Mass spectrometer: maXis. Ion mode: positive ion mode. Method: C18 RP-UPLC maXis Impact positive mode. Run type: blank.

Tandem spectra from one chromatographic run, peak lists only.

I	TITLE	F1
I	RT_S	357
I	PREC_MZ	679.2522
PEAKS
365.1368 : 100
337.1049 : 49
366.1387 : 23
338.1097 : 12
367.1455 : 2
337.0403 : 2
391.0894 : 1
407.0537 : 1
339.1132 : 1

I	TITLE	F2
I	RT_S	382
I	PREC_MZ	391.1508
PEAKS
391.1512 : 100
215.0211 : 16
179.0037 : 13
197.0104 : 11
149.0569 : 5
105.0347 : 5
285.0605 : 4
233.0369 : 4

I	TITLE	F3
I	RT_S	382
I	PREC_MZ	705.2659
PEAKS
391.1517 : 100
392.1556 : 26
337.1048 : 14
365.1346 : 10
407.0535 : 6
338.1073 : 3
393.1563 : 3
409.0511 : 2
366.1389 : 2
389.0410 : 1
408.0643 : 1
339.1089 : 1

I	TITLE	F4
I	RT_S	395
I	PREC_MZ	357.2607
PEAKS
357.2620 : 100
163.0770 : 25
105.0343 : 23
355.2815 : 13
149.0612 : 4

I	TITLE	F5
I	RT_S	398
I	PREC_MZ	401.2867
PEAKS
401.2864 : 100
149.0603 : 45
215.0221 : 39
197.0125 : 27
285.0621 : 14
105.0332 : 12
179.0014 : 12
133.9703 : 10
399.0724 : 9
399.3037 : 9
115.9587 : 7
163.0756 : 6

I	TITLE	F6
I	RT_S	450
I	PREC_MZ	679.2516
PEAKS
365.1360 : 100
337.1049 : 51
366.1401 : 21
338.1082 : 10
367.1414 : 3
243.0987 : 1

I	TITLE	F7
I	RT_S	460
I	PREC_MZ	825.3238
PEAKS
511.2095 : 100
512.2128 : 34
337.1053 : 12
513.2161 : 6
338.1087 : 3

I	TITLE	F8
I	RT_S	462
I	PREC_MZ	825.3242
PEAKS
511.2093 : 100
512.2122 : 32
337.1045 : 13
513.2149 : 6
338.1075 : 2

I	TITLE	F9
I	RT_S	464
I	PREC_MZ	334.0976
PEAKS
149.0594 : 100
105.0329 : 33
215.0224 : 14
240.2681 : 10
332.3325 : 10
150.0637 : 9
106.0362 : 6
197.0120 : 6
91.0524 : 6
105.0123 : 4

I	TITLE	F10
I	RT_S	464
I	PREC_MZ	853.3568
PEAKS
511.2086 : 100
512.2122 : 36
365.1366 : 23
513.2158 : 8
366.1405 : 6
511.1055 : 2

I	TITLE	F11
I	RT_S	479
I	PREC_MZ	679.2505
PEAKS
365.1367 : 100
337.1052 : 44
366.1392 : 20
338.1081 : 9
367.1399 : 3
677.4824 : 2
339.1097 : 1

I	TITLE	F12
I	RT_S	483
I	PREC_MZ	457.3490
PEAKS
457.3523 : 100
149.0591 : 16
337.1078 : 7
285.0622 : 5
215.0230 : 5
105.0313 : 5

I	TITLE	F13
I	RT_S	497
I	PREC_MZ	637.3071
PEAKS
581.2426 : 100
637.3069 : 45
393.0866 : 33
582.2464 : 33
525.1797 : 29
337.0246 : 26
526.1837 : 8
394.0886 : 7
583.2465 : 6
469.1164 : 5
147.1163 : 5
239.0475 : 4
295.1095 : 3
338.0285 : 3
527.1861 : 2
449.1559 : 1
189.1615 : 1
83.0499 : 1
161.1315 : 1
337.1013 : 1
148.1197 : 1

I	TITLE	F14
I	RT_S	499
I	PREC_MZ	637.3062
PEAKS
581.2433 : 100
637.3061 : 39
393.0872 : 34
582.2466 : 31
525.1796 : 30
337.0239 : 26
526.1838 : 9
147.1168 : 6
394.0901 : 6
583.2501 : 5
469.1200 : 5
239.0468 : 4
338.0294 : 3
295.1101 : 2
189.1650 : 2
527.1826 : 1
470.1249 : 1
449.1499 : 1
161.1312 : 1
163.0154 : 1
83.0495 : 1
148.1189 : 1

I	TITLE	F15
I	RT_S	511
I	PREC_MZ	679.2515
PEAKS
365.1367 : 100
337.1049 : 50
366.1400 : 22
338.1072 : 9
367.1452 : 3
243.0974 : 2
339.1073 : 2

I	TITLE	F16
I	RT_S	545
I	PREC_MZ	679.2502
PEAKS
365.1362 : 100
337.1051 : 57
366.1407 : 19
338.1087 : 11
367.1392 : 4
339.1125 : 2
243.1011 : 1
337.0464 : 1

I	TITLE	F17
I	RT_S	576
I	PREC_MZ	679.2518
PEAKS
365.1360 : 100
337.1055 : 52
366.1394 : 28
338.1065 : 9
367.1439 : 4
339.1145 : 2
243.0990 : 1
677.4636 : 1

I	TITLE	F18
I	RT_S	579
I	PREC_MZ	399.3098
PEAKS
399.3087 : 100
115.9639 : 13
116.9699 : 12
133.9752 : 12
397.2889 : 6

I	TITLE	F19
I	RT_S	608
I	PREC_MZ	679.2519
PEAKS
365.1369 : 100
337.1048 : 41
366.1403 : 19
338.1070 : 10
367.1401 : 3
365.0727 : 2
339.1101 : 2

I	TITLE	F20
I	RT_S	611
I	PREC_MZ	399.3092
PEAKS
399.3083 : 100
115.9624 : 11
133.9722 : 7
117.9584 : 5
397.2977 : 5

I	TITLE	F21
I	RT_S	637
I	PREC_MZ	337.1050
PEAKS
337.1054 : 100
335.1836 : 19
115.9645 : 4

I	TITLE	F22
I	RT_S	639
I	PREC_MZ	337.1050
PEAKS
337.1048 : 100
335.1853 : 24
83.0860 : 6

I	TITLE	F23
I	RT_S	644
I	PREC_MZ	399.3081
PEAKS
399.3085 : 100
115.9627 : 13
133.9751 : 10
397.2959 : 5
118.9678 : 5
117.9588 : 5
116.9686 : 4

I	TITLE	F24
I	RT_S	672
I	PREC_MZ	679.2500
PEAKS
365.1374 : 100
337.1060 : 52
366.1386 : 24
338.1089 : 11
677.4619 : 2
367.1397 : 2
365.0453 : 2

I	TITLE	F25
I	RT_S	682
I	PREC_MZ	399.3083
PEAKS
399.3090 : 100
115.9640 : 12
116.9688 : 8
352.6767 : 7
133.9741 : 5
397.2934 : 4
353.6766 : 4
118.9656 : 3
149.9864 : 3
191.1427 : 3
373.9618 : 3

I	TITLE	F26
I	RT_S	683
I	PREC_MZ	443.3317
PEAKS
443.3338 : 100
389.1699 : 28
352.6798 : 27
353.1844 : 23
353.6791 : 13
259.0349 : 13
315.0960 : 13
333.1068 : 12
179.0671 : 9
371.1595 : 9
354.6831 : 5
135.9698 : 5

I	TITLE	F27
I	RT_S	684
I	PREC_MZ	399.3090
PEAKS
399.3083 : 100
115.9652 : 11
133.9744 : 7
116.9724 : 6
352.6776 : 6
117.9593 : 6
311.9427 : 4
373.9594 : 4
353.1796 : 3

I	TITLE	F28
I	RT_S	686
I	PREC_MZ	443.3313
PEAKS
443.3348 : 100
315.0970 : 20
389.1754 : 20
179.0664 : 14
259.0336 : 8
177.0290 : 8
353.1803 : 7
333.0945 : 6
371.1638 : 6
441.3211 : 5
95.0877 : 4

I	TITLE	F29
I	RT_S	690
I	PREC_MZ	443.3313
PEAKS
443.3340 : 100
389.1706 : 29
315.0963 : 14
333.1087 : 13
179.0714 : 11
259.0284 : 10
390.1746 : 5
177.0287 : 4
343.1678 : 4

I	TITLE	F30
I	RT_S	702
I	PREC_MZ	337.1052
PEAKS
337.1057 : 100
335.1803 : 15
115.9620 : 5
133.9724 : 4

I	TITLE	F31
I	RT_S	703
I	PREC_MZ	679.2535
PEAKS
365.1370 : 100
337.1045 : 52
366.1424 : 27
338.1080 : 12
367.1442 : 3

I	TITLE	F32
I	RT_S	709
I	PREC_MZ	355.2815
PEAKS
355.2816 : 100
115.9619 : 12
353.1901 : 5

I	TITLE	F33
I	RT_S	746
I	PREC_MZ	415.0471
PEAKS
149.0597 : 100
105.0334 : 32
283.0260 : 24
238.9987 : 15
212.9845 : 12
150.9828 : 11
150.0632 : 9
195.0110 : 6
230.9957 : 5
168.9951 : 4
265.0210 : 3
257.0082 : 3
176.9978 : 3
194.9748 : 3
220.9881 : 3
213.9870 : 3
266.9151 : 3
284.0308 : 3
106.0374 : 2
415.0494 : 2
281.0292 : 2
248.9001 : 2
210.9906 : 2
174.8995 : 2
